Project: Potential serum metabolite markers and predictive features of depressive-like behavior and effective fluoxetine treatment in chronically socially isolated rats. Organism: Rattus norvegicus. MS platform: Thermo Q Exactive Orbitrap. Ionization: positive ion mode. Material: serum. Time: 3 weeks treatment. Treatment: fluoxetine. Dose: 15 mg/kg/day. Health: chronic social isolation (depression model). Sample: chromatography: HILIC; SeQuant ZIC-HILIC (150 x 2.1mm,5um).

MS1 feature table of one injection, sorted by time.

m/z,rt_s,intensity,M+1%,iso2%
185.0706,365,2.0e5,-,-
512.2435,365,1.1e5,-,-
202.0706,365,9.0e4,-,-
248.1483,365,8.1e4,-,-
257.0528,365,5.8e4,-,-
171.0761,365,5.4e4,-,-
201.0866,365,5.3e4,-,-
167.1176,365,3.3e4,-,-
85.0284,365,3.0e4,-,-
105.0442,365,2.3e4,-,-
276.1434,368,9.4e5,13,-
84.0572,368,7.5e5,-,-
316.1357,368,6.3e5,17,-
174.1121,368,6.1e5,8,-
358.2940,368,3.7e5,-,-
303.0701,368,2.5e5,15,-
258.1327,368,2.2e5,-,-
325.0519,368,1.5e5,-,-
230.1381,368,1.5e5,-,-
356.2786,368,1.3e5,-,-
73.5372,368,8.6e4,-,-
156.0652,368,6.9e4,-,-
366.2628,368,6.8e4,-,-
328.2472,368,6.8e4,-,-
244.1903,368,6.4e4,-,-
300.1677,368,6.4e4,-,-
228.1588,368,6.3e4,-,-
238.0741,368,6.0e4,-,-
288.2524,368,5.3e4,-,-
466.1732,368,5.3e4,-,-
198.1120,368,5.2e4,-,-
244.0821,368,4.6e4,-,-
124.0755,368,4.5e4,-,-
188.1641,368,4.0e4,-,-
283.1607,368,3.9e4,-,-
181.1292,368,3.5e4,-,-
212.1275,368,3.0e4,-,-
641.2186,368,2.9e4,-,-
205.0968,368,2.5e4,-,-
97.0394,368,2.0e4,-,-
